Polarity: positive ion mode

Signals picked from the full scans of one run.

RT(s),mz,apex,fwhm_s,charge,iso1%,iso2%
835,573.406,5.3e1,7,-,-,-
835,392.274,4.6e1,6,-,-,-
835,619.426,4.6e1,3,-,-,-
835,391.281,4.0e1,4,-,-,-
836,573.394,5.8e1,7,-,-,-
836,703.287,5.1e1,4,-,-,-
836,140.996,4.6e1,4,-,-,-
836,614.479,4.4e1,5,-,-,-
836,753.506,4.3e1,11,-,-,-
837,670.300,9.5e1,17,-,-,-
837,689.285,4.9e1,6,-,-,-
837,801.473,3.8e1,4,-,-,-
837,707.460,3.0e1,4,-,-,-
837,245.882,4.5e1,17,-,-,-
837,688.295,2.9e1,3,-,-,-
838,736.491,3.4e1,12,-,-,-
838,532.376,3.3e1,5,-,-,-
838,141.984,2.9e1,4,-,-,-
838,397.183,2.9e1,5,-,-,-
838,759.438,5.0e1,9,-,-,-
838,761.492,4.3e1,3,-,-,-
839,712.454,6.5e1,14,-,-,-
839,743.482,4.6e1,8,-,-,-
839,601.421,8.0e1,12,-,-,-
839,399.255,5.7e1,5,-,-,-
839,613.482,3.9e1,7,-,-,-
839,583.431,3.6e1,3,-,-,-
839,315.200,3.6e1,4,-,-,-
839,650.414,3.2e1,5,-,-,-
840,435.288,3.7e1,13,-,-,-
840,621.278,5.6e1,7,-,-,-
840,393.274,4.3e1,8,-,-,-
840,575.396,3.2e1,5,-,-,-
840,653.266,2.9e1,9,-,-,-
841,635.421,5.5e1,7,-,-,-
841,754.495,4.5e1,8,-,-,-
841,443.333,3.6e1,6,-,-,-
842,672.300,5.2e1,3,-,-,-
842,670.292,6.5e1,7,-,-,-
842,621.269,5.8e1,21,-,-,-
842,673.292,5.2e1,7,-,-,-
843,335.154,9.7e1,14,-,-,-
843,752.499,8.1e1,21,-,-,-
843,687.298,5.5e1,6,-,-,-
843,781.561,3.5e1,8,-,-,-
843,392.272,5.4e1,5,-,-,-
844,623.285,5.2e1,4,-,-,-
844,139.986,4.3e1,4,-,-,-
844,753.490,4.2e1,5,-,-,-
844,638.281,3.3e1,5,-,-,-
844,834.468,3.1e1,8,-,-,-
845,817.474,9.5e1,25,1,58,-
845,381.236,4.2e1,5,-,-,-
845,812.528,8.6e1,6,-,-,-
845,657.290,6.9e1,4,-,-,-
846,571.475,8.7e1,45,-,-,-
846,773.478,3.4e1,6,-,-,-
846,243.884,7.7e1,4,-,-,-
846,665.414,6.1e1,6,-,-,-
846,469.280,5.2e1,13,-,-,-
846,713.461,3.1e1,8,-,-,-
847,743.487,6.4e1,8,-,-,-
847,451.278,4.3e1,7,-,-,-
847,461.325,4.2e1,12,-,-,-
847,813.521,4.4e1,12,1,79,70
847,648.409,4.2e1,7,-,-,-
848,337.155,5.0e1,6,-,-,-
848,575.399,3.3e1,5,-,-,-
848,513.742,3.0e1,8,-,-,-
848,772.485,7.5e1,9,-,-,-
848,605.376,5.5e1,14,-,-,-
848,415.242,3.8e1,6,-,-,-
849,435.289,6.7e1,7,-,-,-
849,707.454,4.7e1,6,-,-,-
849,656.417,3.1e1,4,-,-,-
849,881.434,3.0e1,3,-,-,-
849,666.423,2.9e1,5,-,-,-
849,619.429,1.1e2,6,-,-,-
849,140.992,6.4e1,5,-,-,-
849,812.518,6.2e1,11,-,-,-
849,647.399,3.8e1,5,-,-,-
849,336.156,2.9e1,7,-,-,-
849,623.397,2.9e1,7,-,-,-
850,650.418,7.7e1,17,1,67,-
850,418.205,4.6e1,15,2,48,-
850,761.477,4.0e1,5,-,-,-
850,744.493,3.9e1,5,-,-,-
850,627.458,3.7e1,11,-,-,-
850,333.201,3.6e1,4,-,-,-
850,417.273,3.5e1,3,-,-,-
850,273.180,3.5e1,6,-,-,-
850,803.479,3.0e1,5,-,-,-
850,632.409,1.2e2,15,-,-,-
850,291.196,9.7e1,7,-,-,-
850,263.236,8.8e1,17,-,-,-
850,347.236,7.0e1,10,-,-,-
850,316.201,5.3e1,14,-,-,-
850,167.107,5.3e1,14,-,-,-
850,687.297,4.2e1,4,-,-,-
850,732.568,4.2e1,27,-,-,-
850,744.481,3.9e1,6,-,-,-
850,797.532,3.5e1,5,-,-,-
851,645.404,5.9e1,14,-,-,-
851,579.380,4.6e1,4,-,-,-
851,654.415,3.8e1,9,-,-,-
851,567.422,3.5e1,4,-,-,-
851,300.201,3.4e1,4,-,-,-
851,801.487,9.1e1,5,-,-,-
851,399.258,9.0e1,3,-,-,-
851,435.285,6.5e1,6,1,44,-
851,343.230,6.1e1,8,-,-,-
851,181.122,6.1e1,25,-,-,-
851,620.428,3.2e1,3,-,-,-
851,502.355,3.1e1,7,-,-,-
851,773.488,2.9e1,6,-,-,-
852,299.198,8.8e1,7,-,-,-
852,796.525,7.1e1,15,-,-,-
852,743.482,6.8e1,22,-,-,-
852,343.224,6.7e1,8,-,-,-
852,614.408,6.6e1,4,-,-,-
852,233.153,6.6e1,7,-,-,-
852,409.271,6.5e1,13,-,-,-
852,802.476,5.5e1,6,-,-,-
852,318.213,4.5e1,11,-,-,-
852,881.443,3.7e1,5,-,-,-
852,250.156,3.2e1,4,-,-,-
852,580.391,3.1e1,6,-,-,-
852,366.252,3.0e1,5,-,-,-
852,627.446,2.9e1,6,-,-,-
852,673.426,1.2e2,14,-,-,-
852,657.314,7.2e1,6,1,49,-
852,243.887,6.5e1,3,-,-,-
852,781.558,4.9e1,4,-,-,-
852,705.437,4.0e1,5,-,-,-
852,333.206,3.4e1,11,-,-,-
852,648.414,3.3e1,7,-,-,-
852,106.907,3.3e1,41,-,-,-
852,417.266,3.1e1,5,-,-,-
852,646.403,3.0e1,6,-,-,-
852,281.189,3.0e1,7,-,-,-
853,738.506,5.1e1,16,-,-,-
853,513.242,4.6e1,23,-,-,-
853,647.407,3.9e1,4,-,-,-
853,632.402,1.1e2,4,-,-,-
853,365.247,8.8e1,12,-,-,-
853,501.357,8.2e1,10,1,36,-
853,395.255,5.7e1,10,-,-,-
853,385.246,4.6e1,8,-,-,-
853,443.324,3.9e1,7,-,-,-
853,392.274,2.9e1,8,-,-,-
854,291.194,9.9e1,8,-,-,-
854,587.417,6.6e1,9,-,-,-
854,243.884,6.3e1,4,-,-,-
854,673.308,4.8e1,10,-,-,-
854,487.349,4.6e1,14,-,-,-
854,818.469,4.5e1,5,-,-,-
854,415.252,4.1e1,5,-,-,-
854,797.516,3.9e1,8,-,-,-
854,407.256,3.6e1,12,-,-,-
854,366.245,3.2e1,3,-,-,-
854,223.989,3.0e1,14,-,-,-
854,300.202,3.0e1,5,-,-,-
854,777.487,3.0e1,6,-,-,-
854,384.260,8.2e1,14,-,-,-
854,337.274,7.3e1,12,-,-,-
854,614.401,5.7e1,6,-,-,-
854,663.411,5.4e1,13,-,-,-
854,613.392,5.0e1,3,-,-,-
854,813.525,3.3e1,8,-,-,-
854,393.243,2.9e1,7,-,-,-
855,662.415,4.4e1,5,-,-,-
855,369.241,3.5e1,14,-,-,-
855,688.422,3.5e1,7,-,-,-
855,579.385,3.2e1,5,-,-,-
855,640.433,2.9e1,5,-,-,-
855,315.194,8.0e1,15,-,-,-
856,655.439,8.4e1,6,-,-,-
856,707.450,4.7e1,5,-,-,-
856,572.477,4.1e1,4,-,-,-
856,408.262,3.4e1,11,-,-,-
856,588.417,3.2e1,7,-,-,-
856,529.390,2.9e1,6,-,-,-
856,297.085,2.9e1,9,-,-,-
856,619.425,9.7e1,6,-,-,-
856,660.430,6.2e1,7,-,-,-
856,391.275,6.0e1,9,-,-,-
856,781.551,4.8e1,5,-,-,-
856,595.474,3.8e1,22,-,-,-
856,101.966,3.4e1,24,-,-,-
857,381.242,8.1e1,13,-,-,-
857,587.405,5.3e1,11,-,-,-
857,398.241,3.8e1,4,-,-,-
857,397.237,3.2e1,7,-,-,-
857,341.209,2.9e1,5,-,-,-
857,884.571,4.9e1,7,-,-,-
857,641.443,3.9e1,12,-,-,-
857,647.400,3.5e1,9,-,-,-
858,574.397,1.0e2,14,1,35,-
858,661.422,5.9e1,4,-,-,-
858,233.152,4.6e1,3,-,-,-
858,359.223,3.4e1,7,-,-,-
858,621.265,6.2e1,12,-,-,-
858,462.227,3.5e1,5,-,-,-
859,382.248,5.9e1,18,-,-,-
859,299.196,5.5e1,3,-,-,-
859,443.331,3.1e1,4,-,-,-
860,889.538,6.4e1,6,-,-,-
860,662.428,4.1e1,4,-,-,-
860,890.528,3.8e1,5,-,-,-
860,884.591,3.1e1,4,-,-,-
860,799.448,6.2e1,5,-,-,-
860,885.578,3.0e1,6,-,-,-
860,689.280,3.0e1,5,-,-,-
861,657.281,9.7e1,6,1,29,-
862,752.496,8.2e1,29,-,-,-
862,890.542,3.2e1,10,1,44,-
862,794.500,2.9e1,5,-,-,-
862,812.528,3.3e1,5,-,-,-
863,889.530,6.0e1,5,-,-,-
863,781.554,4.4e1,6,-,-,-
863,328.266,3.8e1,4,-,-,-
863,759.470,3.4e1,9,-,-,-
863,367.188,3.3e1,5,-,-,-
863,469.286,2.9e1,3,-,-,-
864,631.398,5.0e1,12,-,-,-
864,713.461,3.0e1,8,-,-,-
864,669.274,3.8e1,3,-,-,-
864,381.239,3.7e1,7,-,-,-
865,802.496,7.3e1,5,-,-,-
865,328.263,3.4e1,6,-,-,-
865,744.483,2.9e1,4,-,-,-
865,671.292,8.1e1,8,1,48,-
865,102.126,4.5e1,6,-,-,-
866,638.441,9.0e1,14,-,-,-
866,687.280,4.2e1,4,-,-,-
866,245.880,3.8e1,16,-,-,-
866,797.522,3.7e1,8,-,-,-
866,418.199,4.4e1,9,-,-,-
866,622.270,3.8e1,6,-,-,-
866,583.432,3.6e1,5,-,-,-
866,689.274,2.9e1,4,-,-,-
867,182.963,9.2e1,18,-,-,-
867,756.549,3.5e1,6,-,-,-
867,713.468,3.0e1,6,-,-,-
867,736.496,6.0e1,32,-,-,-
868,761.489,3.1e1,10,-,-,-
868,673.432,3.7e1,8,-,-,-
869,638.448,8.6e1,4,-,-,-
869,732.555,4.6e1,12,1,43,-
869,687.295,4.0e1,9,-,-,-
869,625.455,3.3e1,6,-,-,-
869,717.424,3.0e1,4,-,-,-
870,418.193,4.3e1,9,-,-,-
871,800.484,1.2e2,5,-,-,-
871,184.988,6.1e1,6,-,-,-
871,817.460,6.8e1,6,-,-,-
871,622.278,5.4e1,8,-,-,-
871,815.433,3.9e1,6,-,-,-
871,760.486,3.9e1,7,-,-,-
871,640.289,3.5e1,12,-,-,-
872,812.524,3.3e1,8,-,-,-
872,111.519,3.1e1,14,-,-,-
872,679.404,2.9e1,4,-,-,-
872,636.260,5.9e1,6,-,-,-
872,417.200,4.0e1,9,2,61,-
873,794.504,8.5e1,8,-,-,-
873,826.529,7.3e1,7,1,63,-
873,817.474,6.1e1,6,-,-,-
873,671.281,3.8e1,4,1,59,-
873,638.273,7.0e1,11,-,-,-
874,177.055,6.9e1,57,-,-,-
874,367.260,4.2e1,5,-,-,-
874,517.352,3.2e1,4,-,-,-
874,800.470,9.4e1,6,-,-,-
874,581.405,8.2e1,8,1,61,-
874,315.197,4.7e1,15,-,-,-
874,795.509,3.9e1,5,-,-,-
874,818.469,3.7e1,14,-,-,-
874,655.282,3.6e1,6,-,-,-
875,583.420,8.5e1,12,-,-,-
875,649.418,7.0e1,5,-,-,-
875,381.241,6.9e1,8,-,-,-
875,581.413,5.9e1,6,-,-,-
875,625.448,4.6e1,9,-,-,-
875,657.446,3.8e1,3,-,-,-
875,245.886,3.3e1,4,-,-,-
875,634.424,8.9e1,6,-,-,-
875,584.419,6.1e1,6,-,-,-
875,738.507,4.2e1,11,-,-,-
875,595.477,3.5e1,4,-,-,-
876,826.518,6.4e1,6,1,71,-
876,257.268,6.0e1,12,-,-,-
876,349.204,4.0e1,10,1,38,-
876,598.414,8.1e1,7,-,-,-
876,382.249,4.7e1,8,-,-,-
876,365.248,3.7e1,6,-,-,-
877,649.410,6.9e1,32,1,62,-
877,391.280,4.8e1,15,-,-,-
877,639.411,6.6e1,8,-,-,-
877,785.480,5.9e1,8,1,52,-
877,565.404,3.7e1,7,-,-,-
877,705.446,3.6e1,7,-,-,-
878,656.431,6.3e1,11,-,-,-
878,707.464,5.6e1,11,-,-,-
878,631.409,6.0e1,8,-,-,-
878,542.399,4.7e1,3,-,-,-
879,638.280,4.8e1,3,-,-,-
879,739.506,4.3e1,5,-,-,-
879,632.408,5.2e1,17,-,-,-
879,736.490,4.7e1,14,-,-,-
879,761.479,4.6e1,7,-,-,-
880,328.250,6.6e1,6,-,-,-
880,647.400,3.1e1,7,-,-,-
880,634.420,5.5e1,11,1,62,-
880,595.467,4.8e1,15,-,-,-
880,560.394,4.1e1,5,-,-,-
881,744.441,9.8e1,10,-,-,-
881,559.398,9.6e1,10,1,50,-
881,265.196,6.6e1,4,-,-,-
881,721.459,4.5e1,4,-,-,-
881,989.552,3.8e1,12,-,-,-
881,236.165,3.3e1,10,-,-,-
882,263.956,1.2e2,11,-,-,-
882,264.867,1.1e2,8,-,-,-
882,542.392,7.0e1,9,-,-,-
882,389.188,4.1e1,8,-,-,-
882,643.459,3.5e1,6,-,-,-
882,260.239,3.5e1,3,-,-,-
882,542.401,6.6e1,4,1,32,-
882,245.200,3.1e1,9,-,-,-
883,626.269,6.1e1,5,-,-,-
883,238.180,4.7e1,11,-,-,-
883,796.515,4.2e1,8,-,-,-
883,326.239,3.9e1,5,-,-,-
883,802.484,3.6e1,4,-,-,-
883,295.254,3.3e1,9,-,-,-
883,738.496,7.5e1,11,-,-,-
884,597.414,8.4e1,9,-,-,-
884,732.562,4.3e1,15,-,-,-
884,311.250,3.7e1,5,-,-,-
884,800.458,8.8e1,13,-,-,-
884,672.420,4.7e1,5,-,-,-
884,781.535,4.3e1,5,-,-,-
884,326.232,4.2e1,6,-,-,-
885,794.506,8.3e1,8,-,-,-
885,293.235,6.2e1,8,-,-,-
885,294.249,5.0e1,6,-,-,-
885,311.245,4.2e1,13,-,-,-
885,800.471,8.1e1,5,-,-,-
885,265.530,4.0e1,6,-,-,-
886,655.296,8.2e1,9,-,-,-
886,328.254,5.9e1,3,-,-,-
886,815.439,5.7e1,6,-,-,-
886,712.449,3.8e1,6,-,-,-
886,260.236,3.6e1,4,-,-,-
886,607.298,3.5e1,14,-,-,-
886,639.421,3.2e1,4,-,-,-
886,614.466,3.0e1,4,-,-,-
886,601.425,6.8e1,14,-,-,-
886,795.510,4.4e1,9,-,-,-
887,654.307,5.7e1,4,-,-,-
887,761.460,3.6e1,4,-,-,-
887,739.495,3.5e1,4,-,-,-
887,777.465,3.4e1,8,-,-,-
887,627.469,2.9e1,4,-,-,-
887,654.296,5.2e1,9,-,-,-
888,270.281,1.3e2,6,-,-,-
888,658.306,3.4e1,4,-,-,-
888,140.996,3.3e1,11,-,-,-
889,265.253,7.6e1,10,-,-,-
889,317.214,4.6e1,5,-,-,-
889,707.465,3.9e1,3,-,-,-
889,383.257,6.2e1,12,-,-,-
889,685.285,5.3e1,10,-,-,-
889,752.510,5.0e1,5,-,-,-
890,270.278,1.1e2,4,-,-,-
890,639.286,6.0e1,3,-,-,-
890,317.209,4.1e1,15,-,-,-
890,657.287,3.5e1,5,-,-,-
890,382.244,3.6e1,5,-,-,-
891,143.962,6.7e1,7,-,-,-
891,618.423,6.0e1,3,-,-,-
891,382.250,5.6e1,9,-,-,-
891,315.197,4.2e1,9,-,-,-
892,284.285,7.3e1,6,-,-,-
892,140.992,4.2e1,4,-,-,-
892,139.987,3.6e1,8,-,-,-
892,186.980,2.9e1,6,-,-,-
892,631.405,5.6e1,9,-,-,-
892,672.424,5.4e1,12,-,-,-
892,753.494,4.2e1,15,-,-,-
892,469.288,3.9e1,5,-,-,-
892,181.121,3.3e1,18,-,-,-
893,762.483,4.7e1,8,-,-,-
893,381.240,7.4e1,10,-,-,-
893,607.288,4.1e1,13,-,-,-
893,686.285,3.4e1,11,-,-,-
894,656.293,3.4e1,6,-,-,-
895,829.519,4.0e1,8,-,-,-
895,243.884,8.7e1,27,-,-,-
